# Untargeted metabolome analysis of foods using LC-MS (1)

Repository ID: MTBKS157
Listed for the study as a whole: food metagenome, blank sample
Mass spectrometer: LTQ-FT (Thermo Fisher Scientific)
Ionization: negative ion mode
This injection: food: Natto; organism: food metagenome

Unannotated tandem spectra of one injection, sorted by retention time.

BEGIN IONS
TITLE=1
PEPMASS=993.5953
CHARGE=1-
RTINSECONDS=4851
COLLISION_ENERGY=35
279.2395 5
469.7838 4
476.3236 100
477.4464 3
530.6154 2
878.5682 2
949.6842 2
974.8243 2
END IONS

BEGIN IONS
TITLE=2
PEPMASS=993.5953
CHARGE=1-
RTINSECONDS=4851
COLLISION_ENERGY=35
279.3430 8
323.0400 3
476.3035 100
477.3632 52
646.2244 3
651.3883 2
850.6449 2
877.4856 3
914.3629 3
948.6630 3
976.5082 6
END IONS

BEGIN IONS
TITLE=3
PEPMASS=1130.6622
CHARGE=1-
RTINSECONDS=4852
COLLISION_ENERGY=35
476.2320 30
478.1869 10
627.3419 46
694.5125 44
707.1198 10
737.7125 22
879.7473 17
967.4253 22
972.6011 25
994.7307 19
1018.9410 22
1030.0625 66
1043.1453 48
1066.0608 14
1085.2367 45
1085.9336 13
1086.6581 13
1088.5083 13
1111.7798 100
END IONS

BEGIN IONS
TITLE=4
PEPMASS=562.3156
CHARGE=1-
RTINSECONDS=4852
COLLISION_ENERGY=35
502.3687 100
503.2975 7
END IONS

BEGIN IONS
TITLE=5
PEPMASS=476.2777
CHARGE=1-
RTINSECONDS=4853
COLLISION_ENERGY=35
196.0078 2
279.3011 100
280.2922 41
END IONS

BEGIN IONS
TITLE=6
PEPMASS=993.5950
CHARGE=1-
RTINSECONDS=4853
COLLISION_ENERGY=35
279.2507 10
476.3255 100
477.2203 4
812.4202 2
874.1265 2
974.5382 5
975.8058 4
END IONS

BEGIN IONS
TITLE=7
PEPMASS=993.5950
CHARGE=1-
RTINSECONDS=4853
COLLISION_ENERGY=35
279.2545 7
476.3356 100
477.3040 20
976.2673 2
END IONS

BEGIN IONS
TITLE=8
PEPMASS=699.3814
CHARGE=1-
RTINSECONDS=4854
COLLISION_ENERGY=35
397.2843 7
653.2568 100
655.4860 3
END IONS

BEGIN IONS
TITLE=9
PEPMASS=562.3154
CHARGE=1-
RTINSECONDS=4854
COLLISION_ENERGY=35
502.3664 100
503.3762 7
END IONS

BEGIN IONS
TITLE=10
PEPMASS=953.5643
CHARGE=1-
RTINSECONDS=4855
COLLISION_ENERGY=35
279.2593 12
297.2791 3
372.2899 3
457.3441 11
476.4311 100
519.1361 4
538.5062 4
539.7255 5
544.5689 2
682.5532 14
699.5210 12
755.8239 5
756.5848 10
773.5547 7
777.4492 5
789.5961 12
807.7905 6
891.7537 3
893.8018 3
909.0273 27
909.8034 17
910.7333 4
922.5477 23
923.7698 8
934.6635 21
935.4954 8
END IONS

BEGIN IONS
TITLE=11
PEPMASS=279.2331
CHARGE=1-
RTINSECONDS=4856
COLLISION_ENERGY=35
97.0027 3
259.2361 5
261.2305 100
END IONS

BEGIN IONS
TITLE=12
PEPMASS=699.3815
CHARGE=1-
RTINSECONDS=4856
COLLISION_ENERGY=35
397.1899 6
653.3145 100
655.5790 4
END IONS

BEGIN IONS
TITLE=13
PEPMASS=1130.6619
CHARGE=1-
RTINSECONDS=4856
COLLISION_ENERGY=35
464.5591 8
472.4638 5
476.4424 100
503.2074 5
630.9412 3
780.4249 4
823.2634 3
829.6262 6
897.6000 5
900.1960 5
930.1545 10
969.5038 2
995.5571 12
1020.7402 6
1029.1229 3
1070.7502 11
1086.7963 39
1087.7874 3
1112.6622 3
1113.3279 6
END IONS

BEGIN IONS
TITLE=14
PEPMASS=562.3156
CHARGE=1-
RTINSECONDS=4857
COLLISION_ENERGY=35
502.3292 100
503.3395 10
END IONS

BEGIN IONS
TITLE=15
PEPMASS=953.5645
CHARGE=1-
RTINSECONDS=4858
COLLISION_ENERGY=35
476.3806 100
477.3098 4
514.3066 4
517.7581 3
550.7973 3
613.3572 5
814.7595 2
845.4386 2
854.0846 5
859.4342 5
892.5278 2
908.8898 10
909.6652 15
922.8123 4
934.4167 3
END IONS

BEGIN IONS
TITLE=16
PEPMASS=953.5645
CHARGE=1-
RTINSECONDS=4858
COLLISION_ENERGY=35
439.2167 11
450.2802 17
476.3875 26
477.5189 22
553.3393 65
554.5936 14
616.6172 34
700.4412 17
710.6206 14
734.3419 9
738.3077 13
753.5562 9
794.6049 11
803.3956 10
808.7696 15
815.3406 14
848.1303 18
866.5423 51
891.7447 19
892.6036 12
894.7399 15
896.8320 9
909.5049 74
910.6019 100
924.0117 25
924.8223 37
936.7619 77
944.6326 13
END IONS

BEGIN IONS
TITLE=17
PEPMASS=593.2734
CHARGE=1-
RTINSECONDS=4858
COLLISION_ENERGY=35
223.0560 30
241.0068 58
258.9528 3
277.2209 32
315.1128 100
333.1064 9
END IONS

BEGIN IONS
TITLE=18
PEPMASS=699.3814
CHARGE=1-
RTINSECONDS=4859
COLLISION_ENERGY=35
397.2531 6
653.2430 100
655.5640 2
END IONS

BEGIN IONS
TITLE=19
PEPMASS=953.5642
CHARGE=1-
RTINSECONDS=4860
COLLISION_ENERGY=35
279.2324 10
294.3288 3
386.7388 3
391.2194 3
476.4013 100
502.6927 4
565.4526 7
664.5615 3
666.3175 3
753.5828 3
767.9097 3
777.8935 5
782.3287 10
803.5666 3
822.4766 3
825.8293 3
836.4249 2
864.3760 7
881.6790 3
891.6745 6
893.3618 11
908.6897 7
909.6033 6
912.2568 6
917.8383 3
922.7973 3
934.2715 7
935.5781 10
END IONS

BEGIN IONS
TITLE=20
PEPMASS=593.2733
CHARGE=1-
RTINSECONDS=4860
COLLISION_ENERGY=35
223.0730 28
241.0291 57
259.1868 3
277.3324 33
315.1633 100
333.2050 9
413.3085 3
END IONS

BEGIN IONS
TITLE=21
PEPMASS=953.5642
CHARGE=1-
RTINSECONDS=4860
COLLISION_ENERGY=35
280.1218 22
431.3429 5
477.1870 8
496.4567 11
543.3915 9
581.3608 5
648.9911 10
684.5744 7
698.4717 5
713.7945 9
722.3965 7
771.3102 6
778.3085 11
805.7307 11
826.6581 13
827.5787 7
829.6185 8
836.6243 7
866.2043 9
909.6909 16
910.8024 15
918.9014 11
920.4822 20
921.9598 12
924.2327 12
929.9603 14
932.6940 35
936.2800 100
END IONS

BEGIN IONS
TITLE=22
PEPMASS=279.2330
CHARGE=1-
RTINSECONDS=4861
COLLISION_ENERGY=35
243.1221 4
259.2310 5
261.2303 100
END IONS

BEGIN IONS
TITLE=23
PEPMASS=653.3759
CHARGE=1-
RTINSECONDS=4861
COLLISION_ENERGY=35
235.0376 5
287.1366 5
305.2028 5
397.2474 100
415.1951 36
END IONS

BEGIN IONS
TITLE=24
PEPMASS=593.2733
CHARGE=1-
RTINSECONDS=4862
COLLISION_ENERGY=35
223.0550 25
241.0582 56
258.9212 2
277.2552 29
315.0630 100
333.1459 13
413.2209 4
END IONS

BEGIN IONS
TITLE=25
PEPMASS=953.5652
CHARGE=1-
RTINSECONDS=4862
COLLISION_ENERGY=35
304.0900 36
411.9973 27
452.1025 17
476.4683 49
477.1830 21
538.4592 16
545.1927 11
594.4707 26
624.4264 19
664.8667 22
800.5722 11
804.4031 29
837.3885 20
849.8600 12
851.1848 91
854.7944 22
889.7172 15
892.2692 14
908.2289 14
909.5070 92
910.5757 100
918.8392 22
924.3062 10
924.9708 28
931.7536 43
932.6464 87
935.5630 36
936.7671 61
END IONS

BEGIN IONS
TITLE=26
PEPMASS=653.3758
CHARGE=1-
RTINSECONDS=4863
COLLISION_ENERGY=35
235.1419 6
287.1884 5
305.1825 6
323.1260 2
397.1598 100
415.2914 34
END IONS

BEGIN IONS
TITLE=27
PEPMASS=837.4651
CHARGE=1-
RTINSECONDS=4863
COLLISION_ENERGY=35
293.2019 3
479.4218 22
497.4832 10
499.5347 20
537.5774 3
541.6105 3
549.3562 4
555.4829 4
559.3905 55
560.2820 8
567.4430 18
577.5971 3
595.3924 9
639.0986 5
649.5981 3
657.4756 100
675.5330 8
731.5143 3
749.2805 5
776.0934 11
776.9329 6
777.5977 6
792.7486 7
793.5793 11
801.2320 6
802.1314 3
818.4985 13
819.4509 14
END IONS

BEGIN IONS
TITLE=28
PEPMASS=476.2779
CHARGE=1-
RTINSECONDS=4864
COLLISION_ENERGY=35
279.2685 49
280.2544 100
281.2586 52
END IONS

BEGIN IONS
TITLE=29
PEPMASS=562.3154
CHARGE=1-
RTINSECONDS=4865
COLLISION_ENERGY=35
502.4043 100
END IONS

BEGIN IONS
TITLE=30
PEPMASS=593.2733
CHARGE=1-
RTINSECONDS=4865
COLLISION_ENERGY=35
222.9905 24
224.0494 3
241.0884 52
242.0630 2
259.1280 3
277.2691 24
278.3242 6
315.1166 100
316.2159 8
333.1662 10
501.3842 2
END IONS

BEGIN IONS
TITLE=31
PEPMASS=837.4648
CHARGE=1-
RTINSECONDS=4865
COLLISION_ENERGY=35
293.2449 9
406.0638 4
467.3231 3
479.4385 33
493.7589 3
497.3099 5
499.5225 23
521.3632 5
537.3047 3
539.5445 3
559.3304 85
560.3932 4
567.5273 15
577.3801 5
578.8580 5
653.9007 2
657.5349 100
675.4818 7
718.4532 3
744.5005 3
749.6495 2
775.3769 4
776.7626 14
777.5107 11
793.2967 9
794.5666 4
818.3713 5
819.7943 4
END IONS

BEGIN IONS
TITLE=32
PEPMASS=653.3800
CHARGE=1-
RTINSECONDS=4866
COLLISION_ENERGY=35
235.1212 6
287.1004 6
305.1511 7
397.1779 100
415.2668 40
609.6089 2
END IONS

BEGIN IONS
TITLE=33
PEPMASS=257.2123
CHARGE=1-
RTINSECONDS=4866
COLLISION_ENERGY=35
195.1514 6
197.2253 34
211.2480 32
213.2448 2
239.2592 100
END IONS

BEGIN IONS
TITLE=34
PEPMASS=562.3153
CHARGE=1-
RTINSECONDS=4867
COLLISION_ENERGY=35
502.3638 100
END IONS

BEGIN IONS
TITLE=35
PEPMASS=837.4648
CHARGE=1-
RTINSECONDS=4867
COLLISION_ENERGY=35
337.2044 4
437.5137 3
462.4666 4
499.5714 13
509.5727 4
521.5166 3
525.2668 4
539.8745 3
541.4932 3
551.5545 5
559.3857 61
560.4116 3
567.5328 16
577.5208 4
578.4627 6
595.5026 10
657.5316 100
675.4238 17
687.4427 4
721.2319 4
772.7676 5
776.5540 13
777.4866 5
792.2586 3
793.6602 9
807.4507 3
818.5780 17
819.5204 14
END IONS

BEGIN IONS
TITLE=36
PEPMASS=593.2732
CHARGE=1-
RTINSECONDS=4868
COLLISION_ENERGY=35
223.0487 34
241.0128 57
241.8941 3
259.1083 2
277.2224 27
278.2526 9
315.0308 100
316.1531 7
333.1402 11
501.1644 2
END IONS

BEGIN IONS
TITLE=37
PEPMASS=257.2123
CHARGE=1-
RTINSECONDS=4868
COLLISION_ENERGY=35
197.1663 36
211.1826 40
213.1452 4
237.2745 2
239.1909 100
END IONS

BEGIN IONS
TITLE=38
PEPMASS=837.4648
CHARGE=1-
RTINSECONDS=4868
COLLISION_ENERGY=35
467.2923 4
479.4479 13
480.5074 5
499.4113 23
500.5013 5
537.8315 4
542.5208 7
559.3743 83
560.3785 29
567.4721 26
568.5867 6
595.4489 8
596.5244 4
613.4935 5
657.4256 100
658.5327 45
675.3845 18
737.8095 5
750.6463 7
775.5297 12
777.1220 4
778.5356 7
793.5623 12
794.5004 29
808.6511 10
816.2891 8
819.2610 8
820.4513 15
END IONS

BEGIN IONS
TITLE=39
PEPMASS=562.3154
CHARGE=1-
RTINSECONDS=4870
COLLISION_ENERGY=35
502.3474 100
END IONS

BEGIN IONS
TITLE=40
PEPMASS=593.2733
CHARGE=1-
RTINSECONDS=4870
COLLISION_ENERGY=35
171.0447 3
223.0302 30
241.0059 69
242.0578 3
259.0998 2
277.2545 28
278.2778 6
315.0811 100
316.1894 8
333.1836 12
413.2470 3
501.3384 4
564.4561 5
END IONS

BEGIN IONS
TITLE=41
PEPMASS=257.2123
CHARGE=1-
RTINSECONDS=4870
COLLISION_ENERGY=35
197.1510 34
211.2386 33
213.2010 3
239.2085 100
241.2771 2
END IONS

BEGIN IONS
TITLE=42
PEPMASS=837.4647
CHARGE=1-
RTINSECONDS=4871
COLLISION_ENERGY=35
337.2285 8
467.2284 10
479.3459 10
497.5558 3
499.5552 25
500.4276 9
542.6205 3
559.3689 100
560.4169 23
561.2579 7
567.4690 15
568.5183 3
577.4106 6
596.5401 3
602.4561 4
657.4322 82
658.4498 14
676.3900 6
737.7027 5
750.7993 3
753.9106 4
777.7026 3
778.5659 4
793.5122 6
794.6590 17
808.6796 9
819.4584 9
820.2302 6
END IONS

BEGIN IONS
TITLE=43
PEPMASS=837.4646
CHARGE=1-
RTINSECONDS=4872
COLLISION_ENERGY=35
337.0389 6
420.3502 4
467.4678 5
479.3638 11
480.5141 8
499.5208 21
500.4012 3
541.5988 3
559.4332 100
560.5196 28
567.5202 15
577.4665 7
595.6439 3
657.5129 57
658.4686 23
693.5156 5
747.4822 5
757.6878 3
775.5598 3
777.4771 3
778.6967 5
793.5055 11
794.6851 13
802.5063 4
803.7159 5
808.4792 10
819.4747 6
820.3586 6
END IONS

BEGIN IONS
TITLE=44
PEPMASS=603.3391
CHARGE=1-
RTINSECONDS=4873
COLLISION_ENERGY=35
279.3038 36
320.9483 5
323.1548 24
341.1699 100
423.2482 2
431.4908 2
448.3074 2
460.4532 2
473.1697 4
558.3870 8
559.6802 3
567.1708 6
572.4811 2
584.6129 3
585.4316 4
END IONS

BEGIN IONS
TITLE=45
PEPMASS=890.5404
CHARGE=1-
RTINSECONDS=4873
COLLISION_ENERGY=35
293.0724 29
295.0934 10
323.3271 10
409.1675 9
449.3302 15
500.9712 24
520.3486 12
568.5766 9
592.5692 9
599.6459 11
648.9772 10
707.5950 9
740.4910 22
741.5366 100
743.3278 9
759.4147 10
774.6356 18
811.5577 10
812.5458 39
826.5703 29
829.8379 30
830.5251 96
831.3477 15
836.0388 10
844.3484 30
846.2455 20
872.0162 25
872.7354 63
END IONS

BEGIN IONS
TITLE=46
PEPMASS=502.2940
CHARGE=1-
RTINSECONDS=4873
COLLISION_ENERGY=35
277.3316 100
484.2119 2
END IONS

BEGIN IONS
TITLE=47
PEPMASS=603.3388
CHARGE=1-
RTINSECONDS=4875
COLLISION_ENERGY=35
279.2646 31
293.3336 4
321.1838 2
323.2208 26
341.1469 100
381.1506 3
431.1322 2
513.9099 2
557.4587 3
585.3257 5
END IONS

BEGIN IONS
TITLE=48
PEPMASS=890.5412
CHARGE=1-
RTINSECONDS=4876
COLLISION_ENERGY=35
293.1241 32
295.1481 13
429.1240 7
458.4771 10
480.1898 7
564.6608 14
581.0995 8
643.4366 8
676.5565 11
710.1696 7
739.3575 8
741.4258 53
759.6458 27
767.4259 7
789.8023 10
794.5234 25
795.5453 12
796.3636 8
811.9080 20
812.6789 12
813.6270 12
826.4258 34
828.6177 10
830.4608 100
844.1445 19
846.6475 19
860.6199 30
872.0886 25
END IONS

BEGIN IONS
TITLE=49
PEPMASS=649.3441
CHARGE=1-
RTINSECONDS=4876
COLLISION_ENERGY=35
529.4777 3
601.3686 4
603.3561 100
605.2779 6
606.5268 4
612.2275 2
617.4711 3
631.4267 4
632.6893 4
639.9426 3
END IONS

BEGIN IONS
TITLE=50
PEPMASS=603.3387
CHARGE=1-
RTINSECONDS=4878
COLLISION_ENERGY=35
279.3149 42
293.2928 3
321.1915 4
323.1914 29
341.1042 100
559.3505 4
END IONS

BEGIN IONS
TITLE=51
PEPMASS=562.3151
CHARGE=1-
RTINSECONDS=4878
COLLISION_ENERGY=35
502.4972 73
503.3842 100
506.3267 2
END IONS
